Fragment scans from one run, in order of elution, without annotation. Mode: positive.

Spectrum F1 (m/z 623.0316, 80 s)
269.9350,37 / 289.9421,49 / 331.9536,69 / 351.9589,57 / 353.9556,43 / 391.9762,35
393.9703,161 / 395.9673,47 / 413.9771,93 / 415.9731,109 / 455.9877,150 / 457.9834,48
475.9949,158 / 477.9897,316 / 478.9868,36 / 540.0059,826 / 541.0110,112 / 558.0157,293
623.0325,999

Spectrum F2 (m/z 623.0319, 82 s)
289.9423,63 / 329.9568,40 / 331.9544,64 / 351.9614,99 / 353.9539,39 / 393.9729,212
413.9770,118 / 415.9712,129 / 455.9883,166 / 457.9857,92 / 475.9930,152 / 477.9894,306
540.0057,872 / 541.0111,97 / 558.0148,277 / 623.0322,999

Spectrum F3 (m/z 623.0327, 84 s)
269.9359,41 / 287.9491,38 / 289.9431,69 / 331.9539,90 / 351.9598,46 / 352.9433,35
353.9559,38 / 373.9634,38 / 393.9720,148 / 413.9776,119 / 415.9723,121 / 455.9871,131
457.9821,56 / 475.9927,151 / 477.9873,314 / 540.0062,758 / 541.0081,113 / 558.0165,238
623.0312,999

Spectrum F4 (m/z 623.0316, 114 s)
287.9473,37 / 289.9425,66 / 331.9548,94 / 351.9581,56 / 353.9550,56 / 393.9713,187
395.9671,38 / 413.9792,114 / 415.9740,98 / 455.9886,164 / 457.9847,51 / 475.9928,171
477.9898,351 / 540.0063,863 / 541.0063,120 / 558.0171,267 / 559.0174,46 / 623.0325,999

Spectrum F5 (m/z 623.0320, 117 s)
289.9413,60 / 331.9529,87 / 351.9594,60 / 353.9593,44 / 393.9704,145 / 413.9778,122
415.9733,93 / 455.9897,131 / 457.9861,55 / 475.9940,173 / 477.9900,319 / 478.9885,42
540.0065,812 / 541.0112,101 / 558.0146,257 / 623.0321,999

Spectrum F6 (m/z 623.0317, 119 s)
269.9364,38 / 289.9436,52 / 311.9496,39 / 331.9533,54 / 351.9601,70 / 353.9583,46
393.9715,166 / 413.9783,111 / 415.9722,123 / 455.9873,142 / 475.9932,179 / 477.9902,315
478.9869,42 / 540.0071,814 / 541.0086,111 / 558.0177,268 / 623.0333,999

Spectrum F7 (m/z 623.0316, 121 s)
289.9434,52 / 331.9533,76 / 351.9612,75 / 373.9632,36 / 393.9703,185 / 395.9645,36
413.9792,93 / 415.9754,88 / 455.9873,173 / 457.9813,58 / 475.9933,176 / 477.9886,303
540.0053,808 / 541.0081,96 / 558.0157,271 / 623.0317,999

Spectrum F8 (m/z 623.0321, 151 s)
269.9365,46 / 289.9441,46 / 290.9302,35 / 331.9551,83 / 351.9596,45 / 353.9543,38
393.9710,169 / 413.9759,98 / 415.9716,90 / 455.9867,139 / 475.9938,185 / 477.9883,338
478.9880,44 / 540.0051,809 / 541.0116,103 / 558.0173,256 / 559.0181,40 / 623.0316,999

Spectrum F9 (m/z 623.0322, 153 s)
289.9445,47 / 331.9559,62 / 333.9478,39 / 351.9585,44 / 353.9579,36 / 373.9650,45
393.9708,175 / 413.9746,115 / 415.9724,126 / 455.9864,140 / 457.9801,39 / 475.9942,185
477.9885,253 / 540.0065,795 / 541.0121,90 / 558.0166,248 / 623.0316,999

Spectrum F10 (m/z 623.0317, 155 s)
289.9387,58 / 291.9400,38 / 331.9541,88 / 333.9522,53 / 351.9584,70 / 353.9551,73
393.9698,202 / 413.9785,94 / 415.9718,112 / 455.9872,180 / 457.9861,58 / 475.9941,174
477.9894,321 / 478.9895,39 / 540.0060,939 / 541.0082,121 / 558.0163,306 / 623.0330,999

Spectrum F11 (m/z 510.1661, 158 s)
137.0596,98 / 149.0590,19 / 197.0813,999 / 198.0835,89 / 209.0794,26 / 235.0292,121
253.0393,192 / 254.0424,22 / 271.0500,383 / 272.0538,48 / 289.0721,17 / 311.1078,60
311.1465,58 / 312.1455,19 / 313.1237,36 / 313.1598,32 / 314.1668,14 / 315.1415,20
431.1018,439 / 432.1038,108 / 433.1031,23 / 449.1175,23

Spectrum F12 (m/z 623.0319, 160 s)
289.9450,44 / 331.9531,53 / 351.9584,68 / 393.9706,135 / 413.9782,84 / 415.9694,105
455.9870,126 / 457.9832,42 / 475.9952,118 / 477.9893,312 / 540.0069,736 / 541.0107,94
558.0164,239 / 623.0321,999

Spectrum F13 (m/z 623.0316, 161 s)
291.9385,40 / 331.9524,68 / 351.9586,48 / 393.9704,139 / 413.9790,94 / 415.9723,95
455.9857,137 / 457.9852,48 / 475.9919,137 / 477.9901,372 / 478.9923,43 / 540.0046,808
541.0104,111 / 558.0153,314 / 623.0316,999

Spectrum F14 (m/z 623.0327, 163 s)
289.9437,45 / 331.9547,65 / 333.9511,38 / 351.9604,63 / 393.9740,120 / 413.9763,105
415.9725,110 / 455.9900,144 / 457.9840,36 / 475.9952,170 / 477.9904,293 / 540.0060,749
541.0106,85 / 558.0165,282 / 559.0198,42 / 623.0320,999

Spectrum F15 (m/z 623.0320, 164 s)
269.9388,44 / 289.9432,51 / 331.9519,80 / 333.9510,38 / 351.9608,60 / 393.9737,138
413.9746,96 / 415.9711,82 / 455.9875,174 / 457.9861,60 / 475.9927,149 / 477.9894,320
478.9883,40 / 540.0052,822 / 541.0095,121 / 558.0152,278 / 623.0328,999

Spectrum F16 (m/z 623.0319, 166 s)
289.9440,36 / 290.9297,37 / 331.9549,71 / 351.9596,86 / 393.9713,144 / 413.9751,91
415.9733,107 / 455.9883,115 / 457.9868,48 / 475.9936,157 / 477.9890,272 / 540.0067,751
541.0069,80 / 558.0151,212 / 623.0327,999

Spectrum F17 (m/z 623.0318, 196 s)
287.9447,36 / 289.9433,37 / 290.9272,40 / 329.9602,39 / 331.9533,94 / 333.9514,41
351.9593,54 / 391.9756,43 / 393.9711,154 / 395.9659,52 / 413.9761,98 / 415.9719,121
455.9869,105 / 457.9835,37 / 475.9930,190 / 477.9897,298 / 478.9906,41 / 540.0056,809
541.0068,97 / 558.0159,288 / 559.0219,47 / 623.0323,999

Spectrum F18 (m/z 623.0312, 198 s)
269.9401,43 / 287.9475,44 / 289.9428,61 / 290.9274,36 / 331.9528,80 / 351.9590,67
393.9710,183 / 395.9681,45 / 413.9783,127 / 415.9758,111 / 455.9911,113 / 457.9814,40
475.9941,188 / 477.9909,283 / 478.9894,44 / 540.0068,851 / 541.0093,99 / 558.0166,316
559.0198,37 / 623.0324,999

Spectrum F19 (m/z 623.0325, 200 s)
289.9435,45 / 331.9554,66 / 351.9601,58 / 393.9717,152 / 413.9790,114 / 415.9731,113
455.9881,108 / 457.9835,59 / 475.9962,188 / 477.9895,294 / 478.9853,44 / 540.0061,773
541.0078,113 / 558.0157,267 / 623.0325,999

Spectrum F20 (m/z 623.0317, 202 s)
289.9451,51 / 331.9535,104 / 333.9495,53 / 351.9587,52 / 393.9715,209 / 413.9762,111
415.9732,97 / 455.9875,161 / 457.9807,57 / 475.9931,197 / 477.9904,297 / 540.0065,761
541.0072,109 / 558.0161,321 / 559.0165,51 / 623.0309,999

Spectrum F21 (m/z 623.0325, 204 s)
287.9462,43 / 331.9529,86 / 351.9623,49 / 353.9552,48 / 373.9663,36 / 393.9703,200
413.9767,126 / 415.9744,105 / 455.9865,127 / 457.9811,46 / 475.9939,168 / 476.9939,37
477.9901,272 / 478.9861,37 / 540.0060,825 / 541.0096,89 / 558.0175,281 / 623.0319,999

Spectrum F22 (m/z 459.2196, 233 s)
97.0673,110 / 99.0440,102 / 111.0436,88 / 113.0600,122 / 121.0616,141 / 123.0418,106
123.0816,125 / 137.0568,132 / 137.0951,143 / 163.1105,84 / 165.0540,84 / 177.0517,99
181.0886,95 / 183.0656,175 / 195.1016,112 / 197.0799,90 / 207.0661,999 / 208.0660,111
237.1108,123 / 255.1214,179 / 329.1566,123 / 417.1893,147

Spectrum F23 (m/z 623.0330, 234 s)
289.9448,44 / 331.9541,64 / 351.9590,67 / 393.9685,137 / 413.9769,103 / 415.9739,96
455.9859,159 / 457.9836,57 / 475.9942,155 / 477.9897,282 / 478.9948,42 / 540.0067,877
541.0113,97 / 558.0181,267 / 559.0242,45 / 623.0317,999

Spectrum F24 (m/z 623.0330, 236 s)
125.9919,41 / 247.9312,34 / 269.9402,37 / 331.9555,98 / 351.9600,60 / 373.9655,38
393.9706,158 / 395.9618,38 / 413.9763,93 / 415.9728,93 / 455.9870,129 / 457.9841,42
475.9951,182 / 477.9883,279 / 540.0066,708 / 541.0062,99 / 558.0136,237 / 623.0339,999

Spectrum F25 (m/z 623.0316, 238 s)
269.9365,55 / 289.9454,64 / 331.9537,52 / 351.9615,59 / 373.9647,36 / 393.9698,141
413.9760,109 / 415.9740,106 / 455.9871,132 / 457.9815,34 / 475.9942,150 / 477.9879,269
478.9901,55 / 540.0057,696 / 541.0082,115 / 558.0168,267 / 623.0320,999

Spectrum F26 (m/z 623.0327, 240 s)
125.9923,34 / 289.9409,37 / 291.9402,45 / 331.9539,55 / 351.9552,39 / 353.9558,36
393.9711,125 / 413.9767,98 / 415.9757,82 / 455.9863,128 / 457.9826,39 / 475.9949,158
477.9884,279 / 540.0063,691 / 541.0083,86 / 558.0150,237 / 623.0320,999

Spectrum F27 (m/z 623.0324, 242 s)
289.9424,39 / 329.9598,46 / 331.9556,63 / 351.9626,46 / 373.9660,37 / 393.9694,129
413.9750,111 / 415.9730,98 / 455.9868,128 / 457.9851,57 / 475.9933,141 / 477.9904,252
478.9866,45 / 540.0052,618 / 541.0074,80 / 558.0172,193 / 623.0323,999

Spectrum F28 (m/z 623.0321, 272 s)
125.9920,60 / 269.9385,36 / 289.9449,38 / 331.9556,60 / 351.9620,44 / 393.9692,177
413.9786,97 / 415.9719,112 / 455.9871,149 / 457.9815,56 / 475.9946,185 / 477.9877,235
540.0058,821 / 541.0065,110 / 558.0192,267 / 623.0330,999

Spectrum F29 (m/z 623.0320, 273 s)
123.0799,47 / 125.9923,37 / 289.9407,41 / 291.9380,53 / 331.9539,103 / 351.9590,79
373.9631,38 / 393.9716,183 / 395.9633,40 / 413.9763,158 / 415.9742,142 / 416.9585,42
455.9879,141 / 457.9853,44 / 475.9933,170 / 477.9910,302 / 540.0067,861 / 541.0068,91
558.0168,314 / 623.0325,999

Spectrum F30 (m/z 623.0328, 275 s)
123.0419,33 / 123.0817,44 / 125.9909,34 / 289.9430,54 / 291.9412,36 / 331.9568,70
351.9577,75 / 393.9705,181 / 413.9781,125 / 415.9713,84 / 455.9866,140 / 475.9929,124
477.9892,299 / 478.9899,36 / 540.0070,722 / 541.0084,75 / 558.0171,220 / 559.0181,36
623.0329,999

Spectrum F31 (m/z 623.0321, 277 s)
269.9378,39 / 289.9436,59 / 331.9557,82 / 351.9625,74 / 373.9665,44 / 393.9712,166
413.9794,82 / 415.9721,87 / 455.9877,144 / 457.9818,47 / 475.9920,125 / 477.9904,276
540.0066,779 / 541.0118,94 / 558.0172,295 / 559.0220,39 / 623.0320,999

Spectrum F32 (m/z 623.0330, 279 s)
123.0417,38 / 123.0810,43 / 269.9357,42 / 289.9403,50 / 331.9555,66 / 351.9595,40
353.9596,59 / 393.9702,120 / 413.9772,80 / 415.9721,105 / 455.9882,106 / 475.9930,185
477.9866,256 / 478.9844,39 / 540.0062,724 / 541.0087,80 / 558.0154,228 / 623.0318,999

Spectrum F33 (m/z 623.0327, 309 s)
287.9493,36 / 290.9294,37 / 329.9564,47 / 331.9560,74 / 351.9588,48 / 352.9479,39
353.9571,36 / 393.9706,167 / 413.9765,109 / 415.9741,115 / 455.9869,155 / 475.9920,176
477.9898,323 / 478.9857,42 / 540.0056,824 / 541.0090,112 / 558.0189,290 / 623.0317,999

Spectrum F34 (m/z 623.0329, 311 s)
209.0788,42 / 269.9346,44 / 289.9440,43 / 331.9557,72 / 351.9624,53 / 393.9699,148
413.9783,114 / 415.9731,111 / 455.9921,120 / 475.9950,139 / 477.9882,258 / 478.9843,34
540.0059,817 / 541.0073,113 / 558.0170,224 / 559.0173,56 / 623.0323,999

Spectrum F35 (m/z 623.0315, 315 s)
123.0407,56 / 123.0808,39 / 267.9402,37 / 289.9425,43 / 290.9313,51 / 331.9538,86
351.9606,91 / 393.9695,174 / 413.9763,122 / 415.9741,124 / 455.9862,152 / 457.9826,58
475.9950,196 / 477.9888,225 / 478.9914,44 / 540.0059,920 / 541.0099,114 / 558.0156,249
559.0192,46 / 623.0319,999

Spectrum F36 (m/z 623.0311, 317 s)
287.9485,39 / 289.9457,54 / 290.9265,38 / 331.9534,81 / 351.9583,73 / 373.9644,40
393.9709,154 / 413.9814,93 / 415.9716,123 / 455.9892,143 / 457.9824,58 / 475.9910,173
477.9891,240 / 478.9914,39 / 540.0065,799 / 541.0095,82 / 558.0179,240 / 559.0205,45
623.0305,999

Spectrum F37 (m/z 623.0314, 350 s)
123.0408,66 / 137.0570,42 / 209.0783,47 / 289.9445,44 / 331.9524,73 / 333.9481,35
351.9600,64 / 353.9540,39 / 391.9739,41 / 393.9716,129 / 413.9778,88 / 415.9705,78
455.9890,132 / 457.9911,41 / 475.9925,143 / 477.9893,300 / 478.9865,40 / 540.0060,715
541.0043,82 / 558.0162,296 / 602.0189,35 / 623.0313,999

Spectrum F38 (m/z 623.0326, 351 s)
123.0421,44 / 123.0785,30 / 209.0786,45 / 269.9362,30 / 289.9405,50 / 307.1543,30
331.9564,74 / 351.9645,56 / 353.9536,39 / 393.9692,181 / 413.9810,97 / 415.9741,76
455.9895,120 / 457.9834,48 / 475.9954,108 / 477.9891,271 / 540.0065,671 / 541.0104,125
558.0163,211 / 623.0321,999

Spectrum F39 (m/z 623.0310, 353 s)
123.0420,101 / 181.0841,49 / 267.1212,58 / 269.9345,42 / 289.9443,47 / 290.0093,42
290.9280,48 / 323.1463,43 / 331.9539,99 / 351.9602,54 / 393.9711,175 / 395.9694,47
413.9772,98 / 415.9707,134 / 455.9861,176 / 475.9935,174 / 477.9905,335 / 540.0053,789
541.0082,105 / 558.0167,231 / 559.0198,53 / 623.0320,999

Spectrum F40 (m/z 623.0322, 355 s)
123.0428,84 / 197.0790,58 / 209.0794,61 / 255.1205,40 / 279.1230,54 / 331.9549,135
351.9554,71 / 353.1546,43 / 353.9588,40 / 393.9713,147 / 395.9695,39 / 413.9770,73
415.9727,72 / 455.9869,154 / 457.9862,61 / 475.9938,203 / 477.9898,339 / 540.0070,841
541.0063,141 / 558.0160,280 / 623.0325,999

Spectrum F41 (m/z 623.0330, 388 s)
123.0412,73 / 123.0798,54 / 137.0585,58 / 195.0986,59 / 197.0780,54 / 209.0775,83
223.0930,73 / 255.1171,50 / 351.1365,53 / 351.9597,53 / 393.9700,140 / 413.9758,159
415.9729,71 / 455.9857,151 / 457.9856,48 / 475.9912,164 / 477.9846,310 / 540.0057,907
541.0081,97 / 558.0130,303 / 559.0178,69 / 623.0320,999

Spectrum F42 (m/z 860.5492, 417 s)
121.0645,7 / 123.0417,13 / 137.0574,9 / 179.0685,7 / 181.0844,8 / 197.0798,10
209.0792,14 / 223.0962,7 / 237.1094,8 / 255.1237,8 / 295.1505,7 / 329.1564,9
385.1838,7 / 399.2052,7 / 401.1729,7 / 439.2259,7 / 443.2250,6 / 459.2255,9
804.4859,25 / 805.4885,10 / 858.5323,132 / 860.5485,999

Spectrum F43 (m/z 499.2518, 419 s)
122.0949,383 / 123.0412,999 / 123.0796,326 / 137.0564,399 / 179.0648,387 / 179.1019,318
181.0845,693 / 193.0817,400 / 195.1006,679 / 197.0793,393 / 209.0768,513 / 223.0947,330
235.1299,420 / 237.1102,619 / 251.1243,394 / 253.1075,487 / 255.1201,471 / 267.1201,373
295.1529,491 / 325.1607,307 / 497.2359,305 / 499.2551,299

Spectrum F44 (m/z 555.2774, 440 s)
121.0637,301 / 122.0969,834 / 123.0416,999 / 137.0575,513 / 177.0893,285 / 179.0687,399
181.0831,831 / 183.0610,280 / 193.0831,493 / 195.1003,675 / 197.0787,344 / 207.1011,310
209.0805,480 / 223.0961,355 / 237.1124,666 / 251.1265,413 / 253.1051,419 / 255.1233,279
293.1751,311 / 295.1530,437 / 309.1303,297 / 311.1431,349

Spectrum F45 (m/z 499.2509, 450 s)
121.0628,230 / 122.0969,403 / 123.0424,999 / 137.0570,432 / 179.0688,422 / 179.1050,294
181.0845,815 / 183.0638,329 / 193.0841,370 / 195.1000,496 / 197.0792,252 / 209.0813,252
221.1150,245 / 223.0958,261 / 235.1323,585 / 237.1106,878 / 251.1287,430 / 253.1039,348
253.1418,296 / 255.1194,586 / 309.1659,379 / 499.2580,363

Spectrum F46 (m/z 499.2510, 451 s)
121.0625,303 / 122.0958,370 / 123.0415,999 / 137.0565,357 / 179.0680,268 / 179.1047,300
181.0837,810 / 195.1001,293 / 197.0759,202 / 209.0802,400 / 223.0950,387 / 235.1306,251
237.1098,579 / 239.1257,228 / 251.1252,396 / 253.1407,217 / 255.1203,405 / 267.1191,294
293.1367,246 / 295.1541,420 / 309.1678,213 / 499.2536,249

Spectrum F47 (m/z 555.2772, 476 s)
121.0627,234 / 122.0967,531 / 123.0423,999 / 137.0569,355 / 163.0726,292 / 181.0825,539
193.0812,234 / 195.1009,327 / 197.0785,224 / 209.0805,204 / 211.0962,193 / 223.0941,263
237.1090,534 / 251.1260,219 / 253.1420,220 / 255.1184,277 / 267.1193,293 / 269.1387,211
295.1504,471 / 309.1306,254 / 313.1616,229 / 555.2792,230

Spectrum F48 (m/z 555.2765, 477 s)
122.0969,320 / 123.0419,999 / 137.0573,594 / 179.0689,338 / 181.0834,878 / 195.0994,383
197.0774,320 / 207.0972,250 / 209.0815,410 / 223.0943,325 / 237.1104,428 / 253.1045,295
253.1408,251 / 267.1219,305 / 277.1379,275 / 279.1196,248 / 283.1140,251 / 295.1515,343
309.1680,280 / 311.1422,348 / 313.1648,382 / 553.2847,289

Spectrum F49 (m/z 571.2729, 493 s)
122.0961,410 / 123.0411,910 / 137.0575,780 / 181.0836,934 / 183.0622,712 / 193.0824,413
195.0994,619 / 197.0779,839 / 209.0770,999 / 235.1309,387 / 237.1110,391 / 251.0889,449
251.1245,394 / 253.1043,523 / 255.1191,853 / 269.1374,378 / 295.1513,569 / 309.1677,376
311.1478,581 / 313.1630,791 / 329.1575,793 / 571.2811,475

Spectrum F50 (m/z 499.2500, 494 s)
121.0623,255 / 122.0976,519 / 123.0416,999 / 137.0573,441 / 177.0891,209 / 179.0681,258
179.1021,241 / 181.0851,719 / 193.0848,400 / 195.0986,515 / 197.0780,366 / 209.0764,302
223.0930,440 / 237.1083,562 / 239.1249,283 / 253.1049,364 / 255.1203,593 / 267.1208,248
295.1526,504 / 311.1408,259 / 325.1601,378 / 367.1698,260

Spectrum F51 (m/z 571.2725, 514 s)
123.0408,933 / 137.0561,598 / 179.0692,344 / 181.0836,999 / 183.0628,500 / 195.0987,742
197.0787,471 / 209.0804,531 / 211.0929,349 / 223.0962,454 / 237.1073,495 / 253.1026,483
255.1212,487 / 267.1209,443 / 269.1351,344 / 295.1526,574 / 309.1611,377 / 311.1448,455
313.1622,779 / 325.1611,604 / 329.1582,866 / 569.2935,460

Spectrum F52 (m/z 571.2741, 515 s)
122.0959,336 / 123.0414,999 / 137.0576,409 / 165.0528,331 / 179.0664,254 / 181.0832,739
183.0634,354 / 195.0997,604 / 197.0788,819 / 209.0792,531 / 223.0959,273 / 251.1273,308
253.1040,460 / 255.1220,533 / 267.1196,470 / 309.1324,244 / 309.1652,268 / 311.1456,310
313.1634,631 / 325.1612,287 / 329.1563,761 / 383.2058,309

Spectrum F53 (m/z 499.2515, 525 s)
121.0612,374 / 122.0978,427 / 123.0416,999 / 137.0574,733 / 177.0891,333 / 179.0662,360
181.0824,982 / 183.0626,307 / 193.0841,403 / 195.0979,530 / 197.0780,549 / 209.0794,474
223.0948,499 / 235.1308,403 / 237.1108,817 / 239.1246,575 / 253.1058,378 / 253.1435,314
255.1196,435 / 309.1661,636 / 497.2392,482 / 499.2508,309

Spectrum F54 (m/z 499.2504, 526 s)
122.0961,320 / 123.0413,999 / 124.0483,287 / 137.0576,518 / 151.0740,236 / 179.0685,282
179.1043,305 / 181.0829,690 / 183.0630,341 / 193.0838,262 / 195.0999,320 / 197.0783,336
209.0802,500 / 223.0954,321 / 235.1310,398 / 237.1092,701 / 253.1034,412 / 255.1220,625
267.1193,232 / 293.1367,227 / 295.1532,313 / 497.2449,338

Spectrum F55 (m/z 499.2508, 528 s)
121.0627,295 / 122.0964,280 / 123.0417,999 / 137.0588,577 / 138.0633,255 / 179.0681,339
179.1068,224 / 181.0835,498 / 183.0626,328 / 193.0825,319 / 195.0993,563 / 197.0801,303
223.0956,317 / 235.1293,325 / 237.1099,616 / 253.1066,218 / 255.1207,642 / 267.1190,318
293.1397,232 / 295.1527,266 / 497.2700,255 / 499.2535,303

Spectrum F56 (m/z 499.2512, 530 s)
122.0971,539 / 123.0424,856 / 137.0573,365 / 163.0722,339 / 179.0682,346 / 181.0836,999
183.0639,380 / 195.1006,549 / 197.0762,487 / 209.0783,375 / 223.0968,521 / 235.1305,393
237.1116,787 / 239.0884,301 / 239.1241,396 / 251.0907,331 / 251.1260,448 / 253.1041,284
253.1410,385 / 255.1208,620 / 295.1521,299 / 309.1678,361

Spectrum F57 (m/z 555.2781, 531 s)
122.0966,344 / 123.0416,999 / 137.0572,519 / 163.0751,242 / 181.0838,706 / 193.0844,225
195.0991,507 / 197.0799,421 / 209.0783,422 / 223.0957,387 / 237.1126,287 / 251.1250,217
253.1087,255 / 253.1431,276 / 255.1221,360 / 293.1371,216 / 295.1495,429 / 309.1333,225
309.1647,231 / 311.1470,296 / 313.1630,297 / 552.6367,380

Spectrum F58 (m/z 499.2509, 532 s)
121.0630,261 / 122.0970,322 / 123.0416,999 / 137.0564,640 / 139.0752,234 / 177.0891,252
179.0664,270 / 181.0841,911 / 183.0639,264 / 193.0845,274 / 195.1007,573 / 197.0791,484
223.0942,406 / 235.1330,276 / 237.1107,440 / 251.1262,246 / 253.1069,308 / 255.1220,515
267.1240,234 / 309.1671,250 / 369.1877,284 / 497.2757,337

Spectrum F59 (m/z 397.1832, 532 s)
121.0634,335 / 123.0423,916 / 137.0556,231 / 163.0795,245 / 165.0500,468 / 181.0854,279
183.0637,400 / 193.0839,516 / 195.0993,454 / 207.1005,362 / 209.0820,999 / 211.0896,259
223.0960,615 / 237.1095,545 / 255.1220,319 / 267.1225,651 / 311.1514,381 / 394.3477,482
395.2024,384 / 395.2422,313 / 395.3581,252 / 397.1890,579

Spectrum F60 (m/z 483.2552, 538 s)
121.0636,484 / 122.0965,999 / 123.0410,952 / 137.0573,695 / 179.0676,474 / 181.0837,576
183.0645,280 / 193.0865,262 / 195.0990,529 / 209.0792,448 / 223.0940,600 / 237.1097,834
251.1270,307 / 255.1187,405 / 267.1201,356 / 283.1147,267 / 291.1548,313 / 293.1384,322
293.1739,241 / 353.1933,279 / 481.2432,423 / 483.2598,554

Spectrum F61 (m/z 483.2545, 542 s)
121.0630,279 / 122.0961,359 / 123.0415,999 / 137.0566,483 / 165.0523,220 / 179.0674,227
179.1052,257 / 181.0845,897 / 195.0986,292 / 209.0805,342 / 221.1182,222 / 223.0940,614
235.1327,299 / 237.1116,528 / 251.1272,271 / 255.1199,229 / 267.1212,323 / 279.1218,225
293.1375,255 / 295.1509,356 / 351.1764,277 / 481.2464,382

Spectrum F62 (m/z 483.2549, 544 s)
121.0639,562 / 122.0958,343 / 123.0420,999 / 137.0587,389 / 179.0701,269 / 181.0836,764
193.0818,295 / 195.1010,456 / 197.0794,305 / 209.0776,547 / 221.1156,288 / 223.0945,506
235.1312,292 / 237.1108,903 / 251.1244,244 / 253.1049,278 / 255.1209,314 / 267.1222,361
293.1653,239 / 295.1522,312 / 353.1960,331 / 483.2582,421

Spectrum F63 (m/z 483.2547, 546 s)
121.0628,443 / 122.0962,527 / 123.0406,999 / 137.0567,609 / 163.0721,411 / 177.0890,328
179.0678,375 / 179.1046,306 / 181.0825,855 / 193.0848,679 / 195.1014,454 / 209.0780,539
223.0939,672 / 235.1326,410 / 237.1088,672 / 253.1040,306 / 255.1204,308 / 267.1216,403
295.1503,433 / 481.2422,429 / 481.2675,342 / 483.2584,470

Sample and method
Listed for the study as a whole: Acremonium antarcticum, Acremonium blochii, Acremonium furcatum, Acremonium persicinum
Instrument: impact HD
Preparation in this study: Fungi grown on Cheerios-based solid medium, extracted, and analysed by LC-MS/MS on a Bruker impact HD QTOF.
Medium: Cheerios-based medium
Material: fungal culture extract
Data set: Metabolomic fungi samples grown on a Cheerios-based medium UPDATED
